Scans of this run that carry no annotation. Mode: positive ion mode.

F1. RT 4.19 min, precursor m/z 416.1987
4–15 %: 83.0490 84.0424 132.1000 137.0752 151.0892 197.1272 199.1026 227.1013 293.1269 294.1051 315.2520 358.1965. 15–50 %: 102.0569 120.0789 233.1319 243.1358 261.1180 284.1458 311.1351 312.1404. > 50 %: 136.0742 283.1397.

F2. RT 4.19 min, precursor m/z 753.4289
4–15 %: 169.1296 230.1579 240.1029 263.1375 310.2072 415.2261 436.2189 438.2125 530.2968 550.2699 624.3426 625.3753 640.3627 686.4031 745.4231. 15–50 %: 230.1162 437.2065 454.2298 567.3055. > 50 %: 229.1534 258.1047 753.4249.

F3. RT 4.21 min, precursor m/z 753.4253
4–15 %: 169.1312 197.1268 240.0994 259.1108 310.2118 409.2045 454.2275 530.2968 550.2905 568.3129 624.3369 625.8811 744.9254. 15–50 %: 230.1118 437.2040 567.3135 624.8798 625.3807 744.4288. > 50 %: 229.1524 258.1071 753.4272.

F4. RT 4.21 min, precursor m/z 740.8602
≤ 4 %: 120.0800 215.0800 229.1503 487.1969 610.8225 611.3184 633.3451 714.3779 715.3870 740.8557. 4–15 %: 166.0875 217.1333 226.1538 233.0916 245.1264 246.1298 392.1767. 15–50 %: 261.0879 264.1405. > 50 %: 263.1370.

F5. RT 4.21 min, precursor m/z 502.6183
4–15 %: 139.0813 184.1497 195.0788 196.1235 212.1021 213.0841 214.0858 230.1585 240.0975 310.2104 353.2302 355.1635 367.2321 409.2021 437.2074 454.2278 455.2294. 15–50 %: 169.1298 197.1276 230.1143 258.1057. > 50 %: 229.1538.

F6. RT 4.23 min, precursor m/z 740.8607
≤ 4 %: 185.0896 393.1879 505.2164 588.2946 610.8237 611.3059 714.3798. 4–15 %: 166.0849 217.1342 233.0931 245.1244 261.0895 264.1388 374.1696 392.1776. > 50 %: 263.1364.

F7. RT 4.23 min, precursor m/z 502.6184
4–15 %: 129.0634 155.0771 170.1364 217.1342 259.1070 310.2103 338.1311 408.2234 409.2171 410.2709 437.1992 454.2280. 15–50 %: 195.0759 197.1282 212.1001 213.0868 230.1141 230.1566 240.0999 258.1084. > 50 %: 169.1321 229.1529.

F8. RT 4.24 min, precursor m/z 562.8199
4–15 %: 101.0687 197.1272 200.1452 217.1364 246.1169 247.1192 261.1537 326.1729 342.1814 345.1779 356.1528 358.2094 472.2895 486.2719 555.3316. 15–50 %: 171.1476 199.1072 227.1007 344.1796 455.2642. > 50 %: 199.1418 245.1115.

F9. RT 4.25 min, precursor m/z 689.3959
≤ 4 %: 169.1304 411.2560 530.2881 687.3975. 4–15 %: 199.1053 209.0887 227.0996 230.1546 281.1665 308.1552 326.1664 394.2485 421.2401 439.2491 478.2599 479.2647 496.2674 686.3917. 15–50 %: 280.1612 393.2466 689.3891. > 50 %: 229.1510.

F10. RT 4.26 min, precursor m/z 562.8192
4–15 %: 118.0852 200.1459 209.0900 228.1043 229.1140 247.1213 326.1712 342.1765 345.1824 358.2092 427.2672 472.2879 486.2617 555.3206. 15–50 %: 171.1457 199.1051 227.1022 246.1124 455.2608. > 50 %: 199.1410 245.1109 344.1764.

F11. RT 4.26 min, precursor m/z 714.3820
4–15 %: 200.1443 205.0660 229.1519 230.1109 247.1068 304.1284 323.1436 342.1754 421.2108 455.2634 456.2685 584.3195 649.2950. 15–50 %: 171.1474 175.1057 199.1420 473.2002 583.3184 648.3052 653.3982. > 50 %: 322.1397 647.3051.

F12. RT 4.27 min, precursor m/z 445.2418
4–15 %: 85.0270 91.0546 134.0643 201.1191 219.1328 230.1628 245.1338 258.1329 270.1401 384.2297 397.2495 400.2025 417.2196. 15–50 %: 155.0789 173.1275 217.1308 235.1406 286.1750 383.2282 399.2007. > 50 %: 136.0737 229.1529.

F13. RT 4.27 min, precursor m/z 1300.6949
≤ 4 %: 366.2178 986.4658 996.9417 1063.9716 1194.5687. 4–15 %: 595.3235 838.4403 911.5350. 15–50 %: 594.3256. > 50 %: 1300.6858.

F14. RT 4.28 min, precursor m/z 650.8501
≤ 4 %: 136.0737 173.1255 255.1658 301.1958 366.2195 399.2002 435.2569 595.3199 610.3297. 4–15 %: 213.0846 231.1138 337.2173 365.2139 463.2499 594.3213 609.3357. 15–50 %: 201.1211 300.1884. > 50 %: 230.1109.

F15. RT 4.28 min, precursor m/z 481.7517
4–15 %: 121.0825 143.1164 171.1120 199.1074 219.1463 246.1319 268.1638 298.1750 327.1732 374.1720 397.2080 415.2362 425.2402 472.2295 473.2314. 15–50 %: 217.1317 223.1074 227.1007 245.1296 326.1684 471.2263. > 50 %: 120.0791.

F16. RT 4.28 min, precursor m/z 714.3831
4–15 %: 129.0999 245.1110 247.1066 304.1267 323.1381 326.1664 342.1833 455.2702 456.2629 584.3086 585.3245 649.3082. 15–50 %: 171.1450 199.1418 421.2052 473.2044 583.3165 648.3098 653.4009. > 50 %: 175.1048 322.1384 647.3046.

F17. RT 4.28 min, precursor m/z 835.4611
4–15 %: 136.0737 181.0971 230.1556 232.1681 275.0921 293.1259 440.2446 491.1719 530.2949 562.2081 617.2869 624.8698 686.3757 731.3663 731.3926 787.3810. 15–50 %: 292.1247 422.1701 730.3765. > 50 %: 229.1517 421.1678 835.4555.

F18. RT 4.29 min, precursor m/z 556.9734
≤ 4 %: 308.1555 501.1987 518.2191. 4–15 %: 137.0781 169.1340 182.0989 183.1453 197.1271 209.0860 217.1315 230.1551 247.1053 258.1054 264.1299 275.1025 280.1631 293.1303. 15–50 %: 136.0737 181.0949 292.1298 421.1739. > 50 %: 229.1530.

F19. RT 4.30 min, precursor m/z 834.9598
≤ 4 %: 136.0749 230.1551 293.1298 440.2509 562.2213 625.8786 720.8911 787.4078. 4–15 %: 422.1742 530.2948 617.2936 624.8762 625.3821 686.3983 689.4008 689.9016 730.3790 731.3843. 15–50 %: 229.1530 292.1278 421.1707. > 50 %: 834.9636.

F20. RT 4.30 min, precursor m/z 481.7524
≤ 4 %: 327.1812 374.1662. 4–15 %: 121.0845 143.1174 171.1111 199.1054 224.1109 247.1406 268.1656 298.1720 308.1552 387.2360 415.2331 472.2236 473.2362. 15–50 %: 217.1317 227.1013 245.1283 326.1704 471.2220. > 50 %: 120.0798 223.1063.

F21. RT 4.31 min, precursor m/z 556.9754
≤ 4 %: 155.0789 170.1330 182.1031 198.1322 247.1040 264.1339 376.2228 422.1690 439.2525 518.2221. 4–15 %: 169.1316 230.1546 258.1052 275.1002 293.1290 326.1668. 15–50 %: 136.0743 181.0951 197.1269 292.1267 421.1698. > 50 %: 229.1523.

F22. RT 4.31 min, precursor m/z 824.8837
4–15 %: 230.1593 245.1223 300.1946 361.1903 473.1628 492.1724 560.3001 564.1981. 15–50 %: 212.1029 244.1269 441.2453 523.2554 534.2131 563.2167 647.3104 755.3921 822.4377. > 50 %: 229.1525 360.1895 440.2473 491.1776 562.2111.

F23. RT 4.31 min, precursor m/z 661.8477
≤ 4 %: 120.0795 148.0590 229.1538 231.1105 263.1335 299.1772 356.1581 397.2424 442.2592 463.2591 478.3013 584.3325 594.3262. 4–15 %: 173.1273 201.1212 230.1115 246.1168 300.1904 496.3118 497.3151 583.3231. > 50 %: 245.1118.

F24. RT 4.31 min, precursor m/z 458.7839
≤ 4 %: 136.0678 155.0926 177.0966 201.1237 234.1217 235.1364 321.1951 348.1694 392.2214 450.2721. 4–15 %: 110.0705 183.1467 200.1413 230.1584 252.1543 279.1406 347.1835 366.1909 374.2166. 15–50 %: 251.1499. > 50 %: 229.1539 365.1920.

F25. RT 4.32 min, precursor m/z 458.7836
≤ 4 %: 86.0934 231.1584 330.1552 433.2476 443.2473 451.2858. 4–15 %: 183.1468 223.1596 230.1584 252.1505 279.1456 337.1909 348.1745 366.1888 374.2154 392.2346 450.2791. 15–50 %: 110.0707 251.1506 347.1844. > 50 %: 229.1522 365.1897.

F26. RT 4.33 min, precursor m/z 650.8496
4–15 %: 136.0769 173.1284 212.1377 213.0887 232.0995 244.1308 255.1655 263.1348 301.1914 337.2296 338.2330 366.2259 463.2562 560.3044 594.3215 595.3193 609.3453. 15–50 %: 201.1217 231.0995 300.1913 365.2161. > 50 %: 230.1130.

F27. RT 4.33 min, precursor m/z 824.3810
4–15 %: 130.0521 136.0721 230.1598 275.1004 361.1895 419.1968 441.2554 447.1519 473.1719 492.1763 620.3433 655.2833 656.3298 822.4513. 15–50 %: 229.1509 245.1289 360.1887 440.2507 562.2127 563.2141. > 50 %: 244.1279 491.1748.

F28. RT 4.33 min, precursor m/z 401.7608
4–15 %: 110.0748 146.0602 166.0613 173.0699 178.1315 183.1460 224.9499 230.1570 234.1198 252.1447 279.1437 287.2276 295.1302 346.2103 356.1499 376.1830 393.2334. 15–50 %: 223.1540 261.1295 364.2320. > 50 %: 229.1552 251.1498.

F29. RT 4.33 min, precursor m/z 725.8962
4–15 %: 166.0824 171.1467 199.1453 202.1131 229.1510 242.1516 244.1254 255.9936 323.1721 342.2056 373.1719 507.2979 525.2881 579.3533 583.3196 584.3282 606.3488 625.3676 647.3052. 15–50 %: 246.1130 624.3667. > 50 %: 245.1131.

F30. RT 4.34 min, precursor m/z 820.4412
≤ 4 %: 134.0926 199.1454 204.0841 245.1021 313.1908 445.1648 463.2345 478.2700 523.2566 562.2160 657.3183 780.7252. 4–15 %: 229.1494 245.1281 357.2236 360.1927 440.2420 491.1782 620.3587 621.3373 656.3230. > 50 %: 244.1274.

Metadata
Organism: Mus musculus
Acquired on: maXis
Preparation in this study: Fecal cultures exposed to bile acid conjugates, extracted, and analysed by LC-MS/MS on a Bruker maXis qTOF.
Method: LC-MS maXis
Treatment: Ile-conjugated bile acid
Dose: 25 uM
Material: fecal culture
Title: Fecul Cultures with Microbially Conjugated Bile Acids
MassIVE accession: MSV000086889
